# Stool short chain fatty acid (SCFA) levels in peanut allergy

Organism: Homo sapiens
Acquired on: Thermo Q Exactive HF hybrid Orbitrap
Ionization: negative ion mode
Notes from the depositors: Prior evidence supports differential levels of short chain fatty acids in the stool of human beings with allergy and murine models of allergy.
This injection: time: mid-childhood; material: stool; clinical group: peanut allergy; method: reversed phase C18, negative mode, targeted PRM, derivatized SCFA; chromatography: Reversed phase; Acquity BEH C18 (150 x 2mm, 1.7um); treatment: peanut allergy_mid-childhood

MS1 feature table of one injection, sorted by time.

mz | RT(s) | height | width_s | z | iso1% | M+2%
228.9934 | 457 | 1.4e4 | 52 | - | - | -
159.9807 | 457 | 6.9e3 | 31 | - | - | -
197.8070 | 457 | 6.3e3 | 4 | - | - | -
169.8325 | 458 | 8.2e3 | 41 | - | - | -
437.8478 | 458 | 7.8e3 | 4 | - | - | -
175.0600 | 458 | 6.8e3 | 11 | - | - | -
366.9301 | 458 | 6.3e3 | 4 | - | - | -
186.1125 | 458 | 6.1e3 | 13 | - | - | -
328.1301 | 458 | 8.3e3 | 13 | - | - | -
215.0665 | 459 | 7.3e3 | 17 | - | - | -
255.1233 | 459 | 7.2e3 | 16 | - | - | -
315.8770 | 459 | 6.1e3 | 5 | - | - | -
359.8705 | 459 | 1.5e4 | 67 | - | - | -
266.9941 | 460 | 6.5e3 | 36 | - | - | -
289.0925 | 460 | 1.7e4 | 15 | - | - | -
169.0495 | 460 | 6.7e3 | 17 | - | - | -
179.0339 | 460 | 8.1e3 | 20 | - | - | -
247.8896 | 461 | 8.5e3 | 27 | - | - | -
395.1140 | 461 | 7.1e3 | 5 | - | - | -
355.1217 | 461 | 6.2e3 | 1 | - | - | -
240.9241 | 461 | 6.1e3 | 3 | - | - | -
375.8773 | 461 | 1.5e4 | 68 | - | - | -
160.9141 | 462 | 1.3e4 | 2 | - | - | -
181.0157 | 462 | 9.8e3 | 5 | - | - | -
286.9078 | 462 | 8.6e3 | 64 | - | - | -
235.9904 | 462 | 7.6e3 | 21 | - | - | -
242.8738 | 462 | 6.8e3 | 2 | - | - | -
366.9302 | 462 | 6.8e3 | 4 | - | - | -
297.1339 | 462 | 9.3e3 | 10 | - | - | -
283.1183 | 462 | 6.7e3 | 8 | - | - | -
322.8925 | 462 | 6.3e3 | 5 | - | - | -
183.9135 | 462 | 6.3e3 | 3 | - | - | -
174.9966 | 463 | 1.7e4 | 6 | - | - | -
325.9006 | 463 | 1.1e4 | 50 | - | - | -
174.9150 | 463 | 8.7e3 | 2 | - | - | -
210.9828 | 463 | 7.4e3 | 6 | - | - | -
234.1574 | 463 | 6.9e3 | 6 | - | - | -
171.1016 | 463 | 1.4e4 | 31 | - | - | -
168.9191 | 463 | 7.8e3 | 41 | - | - | -
160.9141 | 463 | 1.2e4 | 2 | - | - | -
350.9231 | 463 | 6.7e3 | 10 | - | - | -
222.0513 | 464 | 2.2e4 | 5 | - | - | -
311.1496 | 464 | 1.1e4 | 8 | - | - | -
292.0935 | 464 | 9.7e3 | 2 | - | - | -
160.9343 | 464 | 7.8e3 | 32 | - | - | -
267.8864 | 464 | 7.5e3 | 56 | - | - | -
285.1340 | 464 | 6.3e3 | 6 | - | - | -
411.1091 | 464 | 6.3e3 | 9 | - | - | -
287.0440 | 464 | 1.6e4 | 3 | - | - | -
420.2137 | 464 | 8.6e3 | 3 | - | - | -
237.9555 | 464 | 6.4e3 | 3 | - | - | -
223.0276 | 464 | 1.3e4 | 2 | - | - | -
241.0383 | 464 | 1.1e4 | 3 | - | - | -
305.9171 | 464 | 9.5e3 | 40 | - | - | -
283.0680 | 464 | 8.6e3 | 4 | - | - | -
300.0622 | 464 | 6.2e3 | 2 | - | - | -
297.0797 | 465 | 1.9e4 | 15 | - | - | -
266.0779 | 465 | 1.6e4 | 4 | - | - | -
376.1622 | 465 | 9.8e3 | 2 | - | - | -
319.8886 | 465 | 7.1e3 | 20 | - | - | -
373.9045 | 465 | 6.6e3 | 11 | - | - | -
369.9051 | 465 | 8.1e3 | 13 | - | - | -
166.0134 | 465 | 6.4e3 | 9 | - | - | -
160.9141 | 466 | 1.3e4 | 2 | - | - | -
189.1122 | 466 | 7.9e3 | 24 | - | - | -
364.1411 | 467 | 1.4e4 | 3 | - | - | -
250.1443 | 467 | 1.0e4 | 65 | - | - | -
193.0496 | 467 | 8.4e3 | 13 | - | - | -
153.8673 | 467 | 7.7e3 | 16 | - | - | -
160.9140 | 467 | 1.3e4 | 2 | - | - | -
434.1927 | 467 | 1.2e4 | 3 | - | - | -
339.9078 | 467 | 1.1e4 | 65 | - | - | -
424.9110 | 467 | 6.5e3 | 17 | - | - | -
430.9277 | 467 | 7.4e3 | 49 | - | - | -
351.9006 | 467 | 6.9e3 | 40 | - | - | -
386.8618 | 467 | 6.7e3 | 7 | - | - | -
215.0090 | 468 | 1.9e4 | 4 | - | - | -
174.9962 | 468 | 1.6e4 | 8 | - | - | -
181.0156 | 468 | 1.0e4 | 11 | - | - | -
179.0339 | 468 | 6.7e3 | 12 | - | - | -
209.0116 | 468 | 6.5e3 | 2 | - | - | -
316.8742 | 468 | 6.3e3 | 7 | - | - | -
257.1390 | 468 | 1.7e4 | 26 | - | - | -
185.9150 | 468 | 9.1e3 | 41 | - | - | -
388.1511 | 468 | 8.4e3 | 3 | - | - | -
164.0454 | 468 | 8.2e3 | 24 | - | - | -
347.0661 | 468 | 1.4e4 | 3 | - | - | -
283.9129 | 468 | 1.4e4 | 66 | - | - | -
177.9045 | 468 | 6.8e3 | 8 | - | - | -
365.1770 | 469 | 1.9e4 | 3 | - | - | -
267.9210 | 469 | 7.0e3 | 2 | - | - | -
320.0472 | 469 | 6.9e3 | 2 | - | - | -
329.1060 | 469 | 2.7e4 | 9 | - | - | -
348.9891 | 469 | 1.2e4 | 3 | - | - | -
338.1584 | 469 | 1.1e4 | 3 | - | - | -
301.1752 | 469 | 9.5e3 | 3 | - | - | -
162.0185 | 469 | 8.9e3 | 23 | - | - | -
290.0723 | 469 | 6.9e3 | 2 | - | - | -
187.9408 | 469 | 6.7e3 | 6 | - | - | -
352.9115 | 469 | 6.4e3 | 5 | - | - | -
160.9139 | 470 | 9.8e3 | 3 | - | - | -
219.9493 | 470 | 8.8e3 | 60 | - | - | -
350.9869 | 470 | 7.6e3 | 3 | - | - | -
320.0858 | 470 | 2.8e4 | 3 | - | - | -
288.0752 | 470 | 2.1e4 | 3 | - | - | -
166.0134 | 470 | 6.4e3 | 2 | - | - | -
425.1249 | 470 | 9.3e3 | 12 | - | - | -
219.8619 | 470 | 6.5e3 | 2 | - | - | -
199.8987 | 471 | 1.5e4 | 12 | - | - | -
237.8969 | 471 | 6.4e3 | 17 | - | - | -
209.9182 | 471 | 8.0e3 | 39 | - | - | -
339.1265 | 471 | 1.4e4 | 7 | - | - | -
358.1407 | 471 | 1.4e4 | 9 | - | - | -
242.8742 | 471 | 9.3e3 | 5 | - | - | -
296.0883 | 471 | 8.1e3 | 1 | - | - | -
187.0602 | 471 | 7.1e3 | 5 | - | - | -
287.9051 | 471 | 6.6e3 | 4 | - | - | -
202.1157 | 472 | 2.2e4 | 10 | - | - | -
317.8917 | 472 | 1.6e4 | 67 | - | - | -
308.1440 | 472 | 1.3e4 | 3 | - | - | -
265.9101 | 472 | 6.7e3 | 28 | - | - | -
165.8932 | 472 | 1.3e4 | 58 | - | - | -
343.0894 | 472 | 1.2e4 | 3 | - | - | -
411.8542 | 472 | 6.9e3 | 15 | - | - | -
398.8860 | 473 | 6.6e3 | 12 | - | - | -
369.8604 | 473 | 6.6e3 | 4 | - | - | -
198.9217 | 473 | 6.3e3 | 15 | - | - | -
296.1075 | 473 | 2.8e4 | 3 | - | - | -
313.0977 | 473 | 1.8e4 | 3 | - | - | -
286.0787 | 473 | 1.1e4 | 2 | - | - | -
254.9051 | 473 | 8.0e3 | 34 | - | - | -
385.1322 | 473 | 7.9e3 | 4 | - | - | -
182.8956 | 473 | 6.2e3 | 3 | - | - | -
190.9463 | 474 | 9.1e3 | 43 | - | - | -
241.1076 | 474 | 7.4e3 | 42 | - | - | -
291.0822 | 474 | 1.4e4 | 9 | - | - | -
293.0888 | 474 | 1.2e4 | 3 | - | - | -
169.0495 | 474 | 6.7e3 | 7 | - | - | -
247.0831 | 474 | 1.7e4 | 3 | - | - | -
345.1542 | 474 | 8.6e3 | 24 | - | - | -
159.1014 | 475 | 1.5e4 | 14 | - | - | -
395.1139 | 475 | 1.0e4 | 9 | - | - | -
310.0789 | 475 | 8.0e3 | 2 | - | - | -
433.1273 | 475 | 7.6e3 | 8 | - | - | -
355.1217 | 475 | 6.3e3 | 14 | - | - | -
321.0658 | 475 | 3.1e4 | 3 | 1 | 14 | -
183.9135 | 475 | 7.5e3 | 16 | - | - | -
242.8746 | 475 | 6.4e3 | 3 | - | - | -
223.0909 | 476 | 1.3e4 | 3 | - | - | -
333.0919 | 476 | 7.8e3 | 3 | - | - | -
341.1058 | 476 | 1.6e4 | 12 | - | - | -
324.0566 | 476 | 7.3e3 | 1 | - | - | -
328.9469 | 476 | 6.7e3 | 2 | - | - | -
349.0785 | 477 | 3.0e4 | 3 | 1 | 16 | -
266.9473 | 477 | 1.9e4 | 4 | - | - | -
325.1110 | 477 | 1.7e4 | 8 | - | - | -
354.0703 | 477 | 1.7e4 | 3 | - | - | -
308.8895 | 477 | 1.1e4 | 4 | - | - | -
239.0921 | 477 | 8.0e3 | 3 | - | - | -
206.0062 | 477 | 2.2e4 | 3 | - | - | -
322.0595 | 477 | 1.9e4 | 3 | - | - | -
184.0240 | 477 | 1.7e4 | 3 | - | - | -
229.0711 | 477 | 1.0e4 | 8 | - | - | -
180.9292 | 477 | 9.8e3 | 20 | - | - | -
432.8646 | 477 | 7.1e3 | 26 | - | - | -
237.9442 | 477 | 6.6e3 | 4 | - | - | -
464.8779 | 477 | 6.6e3 | 10 | - | - | -
156.0654 | 477 | 6.3e3 | 4 | - | - | -
175.0600 | 477 | 6.2e3 | 6 | - | - | -
193.0860 | 477 | 1.5e4 | 3 | - | - | -
201.0144 | 477 | 1.0e4 | 3 | - | - | -
310.8867 | 477 | 9.9e3 | 3 | - | - | -
295.8813 | 477 | 7.2e3 | 5 | - | - | -
227.1282 | 477 | 7.1e3 | 22 | - | - | -
357.1010 | 477 | 6.5e3 | 6 | - | - | -
420.8406 | 477 | 1.2e4 | 64 | - | - | -
220.0720 | 478 | 1.3e4 | 3 | - | - | -
197.9222 | 478 | 6.9e3 | 5 | - | - | -
237.9555 | 478 | 7.4e3 | 12 | - | - | -
325.1653 | 478 | 1.2e4 | 4 | - | - | -
265.1475 | 478 | 7.0e3 | 9 | - | - | -
263.8889 | 478 | 6.5e3 | 2 | - | - | -
298.1291 | 478 | 1.4e4 | 13 | - | - | -
385.1323 | 478 | 6.9e3 | 1 | - | - | -
369.9051 | 479 | 6.8e3 | 4 | - | - | -
269.0486 | 479 | 6.1e3 | 4 | - | - | -
185.0809 | 479 | 2.8e4 | 5 | - | - | -
215.0090 | 479 | 1.2e4 | 4 | - | - | -
313.1647 | 479 | 7.3e3 | 15 | - | - | -
253.0688 | 479 | 8.4e3 | 2 | - | - | -
437.8479 | 479 | 7.0e3 | 11 | - | - | -
299.0953 | 479 | 2.6e4 | 7 | - | - | -
160.9141 | 479 | 1.3e4 | 2 | - | - | -
320.8904 | 479 | 1.2e4 | 17 | - | - | -
153.8674 | 479 | 6.3e3 | 3 | - | - | -
323.0781 | 480 | 2.6e4 | 2 | - | - | -
329.8380 | 480 | 7.3e3 | 3 | - | - | -
430.9277 | 480 | 6.8e3 | 3 | - | - | -
366.9302 | 480 | 6.5e3 | 12 | - | - | -
433.8703 | 480 | 1.9e4 | 74 | - | - | -
248.0671 | 480 | 1.5e4 | 3 | - | - | -
168.0291 | 480 | 1.1e4 | 27 | - | - | -
299.1486 | 480 | 1.2e4 | 31 | - | - | -
444.1268 | 480 | 9.0e3 | 2 | - | - | -
176.8830 | 480 | 8.7e3 | 42 | - | - | -
160.9343 | 481 | 7.9e3 | 3 | - | - | -
239.9344 | 481 | 7.4e3 | 24 | - | - | -
168.9478 | 481 | 6.1e3 | 13 | - | - | -
356.1615 | 481 | 8.3e3 | 4 | - | - | -
398.8861 | 481 | 7.4e3 | 4 | - | - | -
352.9117 | 481 | 6.6e3 | 10 | - | - | -
292.9084 | 481 | 1.4e4 | 66 | - | - | -
261.8505 | 481 | 1.3e4 | 20 | - | - | -
411.8931 | 481 | 1.2e4 | 2 | - | - | -
390.9010 | 481 | 8.7e3 | 8 | - | - | -
403.8779 | 481 | 8.4e3 | 9 | - | - | -
297.1161 | 482 | 1.0e4 | 4 | - | - | -
345.9012 | 482 | 9.5e3 | 66 | - | - | -
300.0985 | 482 | 9.3e3 | 3 | - | - | -
229.1315 | 482 | 2.5e4 | 3 | - | - | -
335.0931 | 482 | 2.3e4 | 2 | - | - | -
316.8964 | 482 | 1.7e4 | 1 | - | - | -
362.8742 | 482 | 1.3e4 | 48 | - | - | -
427.9877 | 483 | 3.1e4 | 5 | - | - | -
329.0272 | 483 | 3.0e4 | 4 | - | - | -
401.0267 | 483 | 3.0e4 | 4 | - | - | -
298.9429 | 483 | 2.8e4 | 14 | - | - | -
263.1558 | 483 | 2.5e4 | 4 | - | - | -
182.9763 | 483 | 2.4e4 | 7 | - | - | -
174.9137 | 483 | 2.2e4 | 17 | - | - | -
396.8905 | 483 | 2.1e4 | 28 | - | - | -
263.0034 | 483 | 2.0e4 | 4 | - | - | -
282.9359 | 483 | 1.5e4 | 15 | - | - | -
307.0310 | 484 | 2.7e4 | 5 | - | - | -
436.0209 | 484 | 2.1e4 | 4 | - | - | -
209.1114 | 484 | 2.4e4 | 3 | - | - | -
174.9962 | 484 | 2.3e4 | 16 | - | - | -
317.9507 | 484 | 2.3e4 | 7 | - | - | -
318.9993 | 484 | 2.1e4 | 4 | - | - | -
208.9322 | 485 | 2.3e4 | 4 | - | - | -
154.9949 | 485 | 1.3e4 | 3 | - | - | -
376.9031 | 485 | 2.1e4 | 2 | - | - | -
294.8846 | 485 | 1.6e4 | 5 | - | - | -
332.9214 | 485 | 2.9e4 | 4 | - | - | -
210.9364 | 485 | 1.8e4 | 5 | - | - | -
393.1715 | 485 | 1.7e4 | 4 | - | - | -
222.9150 | 486 | 2.3e4 | 43 | - | - | -
298.8868 | 486 | 1.8e4 | 6 | - | - | -
223.0850 | 486 | 1.6e4 | 1 | - | - | -
250.9640 | 486 | 1.6e4 | 4 | - | - | -
228.9626 | 486 | 1.6e4 | 5 | - | - | -
229.8732 | 486 | 1.5e4 | 3 | - | - | -
201.9053 | 486 | 1.4e4 | 4 | - | - | -
156.8943 | 486 | 1.4e4 | 4 | - | - | -
171.0264 | 486 | 9.4e3 | 4 | - | - | -
285.0837 | 486 | 3.0e4 | 3 | - | - | -
248.9088 | 486 | 2.1e4 | 5 | - | - | -
208.9333 | 486 | 2.0e4 | 9 | - | - | -
252.9961 | 486 | 1.9e4 | 3 | - | - | -
244.9471 | 486 | 1.8e4 | 12 | - | - | -
309.8791 | 486 | 1.7e4 | 3 | - | - | -
150.9457 | 486 | 1.6e4 | 1 | - | - | -
328.8940 | 486 | 1.5e4 | 4 | - | - | -
250.8869 | 486 | 1.4e4 | 4 | - | - | -
292.9083 | 486 | 1.3e4 | 3 | - | - | -
230.8993 | 486 | 2.3e4 | 5 | - | - | -
359.8706 | 486 | 1.8e4 | 4 | - | - | -
343.8666 | 486 | 1.8e4 | 4 | - | - | -
379.0829 | 486 | 1.6e4 | 4 | - | - | -
247.9229 | 486 | 1.6e4 | 5 | - | - | -
243.9556 | 486 | 1.2e4 | 2 | - | - | -
182.8990 | 486 | 1.1e4 | 4 | - | - | -
358.8604 | 486 | 1.1e4 | 4 | - | - | -
392.8694 | 486 | 1.0e4 | 3 | - | - | -
272.8984 | 486 | 9.5e3 | 3 | - | - | -
280.0934 | 486 | 1.9e4 | 3 | - | - | -
265.8894 | 486 | 1.6e4 | 4 | - | - | -
227.9656 | 486 | 1.4e4 | 3 | - | - | -
320.9031 | 486 | 1.1e4 | 3 | - | - | -
420.8407 | 486 | 8.5e3 | 3 | - | - | -
229.1435 | 486 | 7.8e3 | 2 | - | - | -
181.9461 | 487 | 2.5e4 | 36 | - | - | -
243.1232 | 487 | 1.5e4 | 3 | - | - | -
261.8505 | 487 | 1.2e4 | 2 | - | - | -
391.8964 | 487 | 1.2e4 | 3 | - | - | -
430.8602 | 487 | 1.1e4 | 4 | - | - | -
307.8900 | 487 | 1.0e4 | 2 | - | - | -
162.9113 | 487 | 1.0e4 | 3 | - | - | -
169.0495 | 487 | 8.7e3 | 2 | - | - | -
322.8864 | 487 | 1.5e4 | 4 | - | - | -
209.8330 | 487 | 1.3e4 | 3 | - | - | -
174.9149 | 487 | 1.3e4 | 4 | - | - | -
165.8933 | 487 | 1.2e4 | 2 | - | - | -
362.9020 | 487 | 1.1e4 | 3 | - | - | -
159.9806 | 487 | 8.5e3 | 3 | - | - | -
244.9849 | 487 | 6.9e3 | 2 | - | - | -
293.8843 | 487 | 1.5e4 | 4 | - | - | -
265.8504 | 487 | 1.3e4 | 3 | - | - | -
248.8867 | 487 | 9.2e3 | 2 | - | - | -
297.1161 | 487 | 8.6e3 | 3 | - | - | -
255.8216 | 487 | 7.9e3 | 2 | - | - | -
350.9232 | 487 | 6.9e3 | 2 | - | - | -
163.8962 | 487 | 2.6e4 | 3 | - | - | -
360.8575 | 487 | 8.4e3 | 1 | - | - | -
339.9082 | 487 | 8.3e3 | 1 | - | - | -
261.8919 | 487 | 7.4e3 | 2 | - | - | -
265.1085 | 488 | 2.4e4 | 3 | - | - | -
316.9056 | 488 | 1.4e4 | 4 | - | - | -
224.9989 | 488 | 1.4e4 | 3 | - | - | -
292.1276 | 488 | 9.9e3 | 2 | - | - | -
267.1056 | 488 | 9.3e3 | 2 | - | - | -
345.9013 | 488 | 8.6e3 | 2 | - | - | -
355.1219 | 488 | 7.6e3 | 2 | - | - | -
254.9051 | 488 | 7.5e3 | 1 | - | - | -
196.9210 | 488 | 7.2e3 | 2 | - | - | -
352.9116 | 488 | 6.3e3 | 2 | - | - | -
228.1248 | 488 | 1.3e4 | 2 | - | - | -
283.0852 | 488 | 9.9e3 | 4 | - | - | -
313.1646 | 488 | 7.9e3 | 3 | - | - | -
186.9382 | 488 | 7.6e3 | 3 | - | - | -
162.8379 | 488 | 7.2e3 | 3 | - | - | -
290.0367 | 488 | 2.8e4 | 3 | - | - | -
341.1422 | 488 | 2.2e4 | 5 | - | - | -
317.0555 | 488 | 1.6e4 | 3 | - | - | -
283.9130 | 488 | 1.0e4 | 3 | - | - | -
366.8744 | 488 | 9.8e3 | 2 | - | - | -
329.1060 | 488 | 8.7e3 | 3 | - | - | -
432.8647 | 488 | 8.1e3 | 2 | - | - | -
385.8794 | 488 | 7.1e3 | 3 | - | - | -
183.0265 | 488 | 6.9e3 | 2 | - | - | -
379.1556 | 489 | 1.1e4 | 4 | - | - | -
342.9470 | 489 | 8.8e3 | 2 | - | - | -
433.1274 | 489 | 6.8e3 | 2 | - | - | -
290.8730 | 489 | 1.5e4 | 4 | - | - | -
245.1599 | 489 | 1.5e4 | 3 | - | - | -
292.8700 | 489 | 1.4e4 | 3 | - | - | -
292.0339 | 489 | 1.0e4 | 2 | - | - | -
444.1269 | 489 | 2.3e4 | 2 | - | - | -
361.9975 | 489 | 2.5e4 | 5 | - | - | -
257.9131 | 489 | 2.4e4 | 71 | - | - | -
196.9429 | 489 | 1.4e4 | 8 | - | - | -
362.8741 | 489 | 1.4e4 | 4 | - | - | -
325.0318 | 489 | 1.2e4 | 2 | - | - | -
332.0265 | 489 | 1.1e4 | 1 | - | - | -
390.8738 | 489 | 1.0e4 | 3 | - | - | -
288.9525 | 490 | 1.6e4 | 5 | - | - | -
330.8987 | 490 | 1.5e4 | 6 | - | - | -
325.0031 | 490 | 1.5e4 | 3 | - | - | -
402.8982 | 490 | 1.2e4 | 4 | - | - | -
401.0269 | 490 | 3.0e4 | 4 | - | - | -
289.0995 | 490 | 2.8e4 | 5 | - | - | -
368.0339 | 490 | 1.7e4 | 2 | - | - | -
283.0654 | 490 | 1.4e4 | 2 | - | - | -
305.0330 | 490 | 2.7e4 | 5 | - | - | -
246.9646 | 490 | 2.3e4 | 11 | - | - | -
199.0579 | 490 | 1.7e4 | 6 | - | - | -
181.0153 | 490 | 1.5e4 | 8 | - | - | -
329.0274 | 490 | 3.0e4 | 5 | - | - | -
301.1227 | 490 | 2.8e4 | 3 | - | - | -
339.0871 | 490 | 2.6e4 | 4 | - | - | -
260.0771 | 490 | 2.6e4 | 3 | - | - | -
263.0040 | 490 | 2.3e4 | 4 | - | - | -
357.1855 | 490 | 1.9e4 | 4 | - | - | -
196.9460 | 490 | 1.9e4 | 6 | - | - | -
341.1539 | 490 | 1.5e4 | 2 | - | - | -
296.8897 | 491 | 3.1e4 | 209 | - | - | -
263.1562 | 491 | 2.7e4 | 4 | - | - | -
326.9032 | 491 | 2.5e4 | 28 | - | - | -
307.0309 | 491 | 2.4e4 | 6 | - | - | -
395.0193 | 491 | 2.4e4 | 4 | - | - | -
187.9334 | 491 | 2.1e4 | 13 | - | - | -
199.8986 | 491 | 2.0e4 | 11 | - | - | -
364.8773 | 491 | 1.9e4 | 6 | - | - | -
427.8577 | 491 | 1.4e4 | 13 | - | - | -
429.9847 | 491 | 1.3e4 | 4 | - | - | -
209.1114 | 491 | 1.9e4 | 5 | - | - | -
325.0317 | 491 | 1.5e4 | 3 | - | - | -
150.9816 | 492 | 2.1e4 | 5 | - | - | -
343.8665 | 492 | 1.7e4 | 19 | - | - | -
434.9977 | 492 | 2.6e4 | 5 | - | - | -
367.0102 | 492 | 1.9e4 | 3 | - | - | -
320.0646 | 493 | 2.2e4 | 2 | - | - | -
200.9853 | 493 | 1.8e4 | 3 | - | - | -
461.1610 | 493 | 1.6e4 | 1 | - | - | -
178.8142 | 493 | 1.5e4 | 3 | - | - | -
317.8917 | 493 | 1.4e4 | 29 | - | - | -
290.9027 | 493 | 1.4e4 | 4 | - | - | -
215.0918 | 493 | 1.2e4 | 2 | - | - | -
196.9209 | 493 | 9.5e3 | 8 | - | - | -
331.9319 | 493 | 1.9e4 | 61 | - | - | -
321.9033 | 493 | 1.3e4 | 33 | - | - | -
294.9846 | 493 | 1.0e4 | 4 | - | - | -
314.9235 | 493 | 9.3e3 | 4 | - | - | -
156.8943 | 493 | 1.8e4 | 36 | - | - | -
168.0291 | 493 | 1.6e4 | 14 | - | - | -
393.1049 | 493 | 1.5e4 | 3 | - | - | -
362.9019 | 493 | 1.2e4 | 2 | - | - | -
229.8736 | 493 | 1.2e4 | 61 | - | - | -
182.9875 | 493 | 1.1e4 | 24 | - | - | -
168.9190 | 493 | 1.1e4 | 4 | - | - | -
